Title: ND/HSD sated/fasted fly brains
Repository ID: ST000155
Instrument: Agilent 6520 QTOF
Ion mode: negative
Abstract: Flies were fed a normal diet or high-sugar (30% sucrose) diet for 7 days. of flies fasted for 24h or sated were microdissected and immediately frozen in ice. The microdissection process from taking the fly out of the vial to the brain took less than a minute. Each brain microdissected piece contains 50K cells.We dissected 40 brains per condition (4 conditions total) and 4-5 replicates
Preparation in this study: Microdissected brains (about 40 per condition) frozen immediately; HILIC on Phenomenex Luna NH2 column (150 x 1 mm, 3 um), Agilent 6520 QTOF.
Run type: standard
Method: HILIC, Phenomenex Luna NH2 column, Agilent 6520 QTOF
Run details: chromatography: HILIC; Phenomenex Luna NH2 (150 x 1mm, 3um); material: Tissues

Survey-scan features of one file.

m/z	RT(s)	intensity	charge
691.975	832	1.7e3	-
794.004	832	8.8e2	-
881.022	832	6.6e2	-
276.941	832	6.2e2	-
983.998	832	6.0e2	-
270.933	833	9.0e2	-
158.947	833	6.6e2	-
192.902	837	1.0e3	-
254.901	837	8.5e2	-
143.107	839	1.1e3	-
165.035	839	7.8e2	-
246.895	839	6.6e2	-
292.893	840	1.9e3	-
230.918	840	7.6e2	-
150.939	840	7.4e2	-
234.922	841	1.2e3	-
297.080	841	6.5e2	-
314.917	842	6.7e2	-
210.916	843	1.7e3	-
150.941	846	7.6e2	-
235.178	847	7.4e2	-
176.043	848	1.0e3	-
199.170	848	6.3e2	-
192.903	849	1.2e3	-
247.045	849	8.4e2	-
254.958	850	1.4e3	-
176.047	853	9.7e2	-
233.920	854	1.7e3	-
254.896	854	7.1e2	-
293.892	854	6.2e2	-
214.924	858	9.2e2	-
270.934	862	7.9e2	-
248.871	862	6.1e2	-
330.899	863	6.8e2	-
198.963	868	8.0e2	-
230.915	868	6.2e2	-
177.035	869	6.2e2	-
204.914	872	1.4e3	-
352.860	873	7.7e2	-
293.890	873	7.1e2	-
198.958	875	7.4e2	-
193.050	875	6.2e2	-
311.903	875	6.1e2	-
270.930	876	9.8e2	-
150.941	876	8.4e2	-
212.911	878	8.8e2	-
176.046	879	8.2e2	-
294.892	879	7.2e2	-
247.047	880	7.0e2	-
235.181	882	7.0e2	-
121.027	884	6.7e2	-
134.933	885	6.3e2	-
220.887	887	1.2e3	-
156.946	888	1.6e3	-
192.903	888	1.5e3	-
336.898	888	1.5e3	-
204.912	888	1.4e3	-
188.938	888	1.2e3	-
152.934	888	7.5e2	-
214.921	889	9.3e2	-
193.051	889	8.5e2	-
983.998	890	6.5e2	-
249.031	891	7.7e2	-
214.918	894	1.3e3	-
234.921	895	1.4e3	-
270.926	896	8.5e2	-
192.953	896	8.4e2	-
325.020	897	6.1e2	-
192.957	899	9.5e2	-
235.180	900	6.2e2	-
220.887	901	1.1e3	-
330.901	901	6.6e2	-
234.923	902	1.6e3	-
208.069	904	6.2e2	-
217.002	905	6.7e2	-
352.858	906	8.9e2	-
199.168	907	7.1e2	-
140.938	907	6.3e2	-
214.914	908	8.6e2	-
364.888	911	1.3e3	-
270.880	912	1.5e3	-
214.922	913	9.3e2	-
173.076	914	6.6e2	-
312.898	914	6.2e2	-
247.043	916	1.2e3	-
196.905	916	9.5e2	-
270.930	916	9.1e2	-
337.900	916	6.2e2	-
287.912	917	7.2e2	-
268.901	918	6.9e2	-
270.881	919	1.4e3	-
255.232	919	1.3e3	-
176.928	919	9.3e2	-
134.972	920	7.6e2	-
325.017	921	9.3e2	-
214.916	922	1.1e3	-
192.901	923	1.4e3	-
248.870	923	8.4e2	-
140.937	923	7.1e2	-
311.898	923	6.7e2	-
171.138	924	7.8e2	-
195.048	924	6.3e2	-
254.958	925	8.3e2	-
354.852	925	6.8e2	-
258.920	928	1.8e3	-
156.984	928	6.6e2	-
968.001	928	6.2e2	-
270.879	929	1.3e3	-
214.918	930	1.1e3	-
247.045	930	9.0e2	-
156.988	930	7.2e2	-
370.867	931	1.3e3	-
188.902	932	1.3e3	-
287.911	934	1.2e3	-
140.938	934	8.0e2	-
233.044	936	7.2e2	-
198.952	936	7.0e2	-
186.972	937	1.0e3	-
165.020	937	6.4e2	-
253.018	937	6.0e2	-
352.857	938	1.0e3	-
274.883	938	1.0e3	-
196.904	938	8.3e2	-
1030.012	939	1.4e3	-
120.039	939	7.7e2	-
270.882	942	8.8e2	-
442.868	942	6.1e2	-
247.042	943	1.8e3	-
293.892	943	1.0e3	-
214.913	944	1.7e3	-
114.926	944	1.3e3	-
287.909	944	1.0e3	-
691.979	945	1.6e3	-
807.988	945	9.5e2	-
220.887	945	8.3e2	-
268.898	946	6.8e2	-
778.015	948	7.1e2	-
724.062	950	1.6e3	-
546.061	950	1.0e3	-
744.017	950	6.5e2	-
584.018	951	1.1e3	-
933.137	951	1.1e3	-
766.071	951	8.5e2	1
757.025	951	7.0e2	-
706.026	952	1.8e3	-
576.030	952	1.8e3	-
283.262	952	7.1e2	-
663.600	952	7.0e2	-
448.001	952	6.6e2	-
272.955	953	1.7e3	-
541.258	953	1.5e3	1
544.052	953	1.4e3	-
208.065	953	1.2e3	-
962.603	953	1.0e3	2
644.029	953	8.8e2	-
778.008	953	8.4e2	-
134.046	953	7.0e2	-
1004.649	953	6.9e2	2
663.403	953	6.9e2	-
659.033	953	6.4e2	-
463.980	953	6.1e2	-
914.044	954	1.5e3	1
1012.634	954	1.5e3	2
932.635	954	1.2e3	1
566.047	954	1.1e3	-
599.992	954	1.1e3	-
605.066	954	6.9e2	-
660.013	954	6.2e2	-
346.055	955	1.4e3	-
328.043	955	1.4e3	-
581.009	955	9.8e2	-
558.063	955	8.7e2	-
844.053	955	8.2e2	-
749.082	955	7.7e2	2
762.040	955	6.8e2	-
541.330	955	6.5e2	-
720.058	956	1.8e3	-
736.031	956	1.5e3	-
328.047	956	1.2e3	-
700.055	956	1.0e3	-
158.923	956	7.4e2	-
740.047	957	1.6e3	-
635.966	958	8.4e2	-
272.958	961	1.1e3	-
210.998	961	8.2e2	-
194.935	962	8.9e2	-
204.913	963	6.3e2	-
121.030	964	1.1e3	-
188.902	966	7.6e2	-
196.904	967	1.1e3	-
212.911	967	6.4e2	-
249.035	968	8.4e2	-
337.893	969	6.5e2	-
176.045	970	1.1e3	-
176.978	970	6.7e2	-
325.018	972	9.6e2	-
220.884	972	7.1e2	-
701.061	973	7.4e2	-
115.076	973	6.2e2	-
140.936	973	6.1e2	-
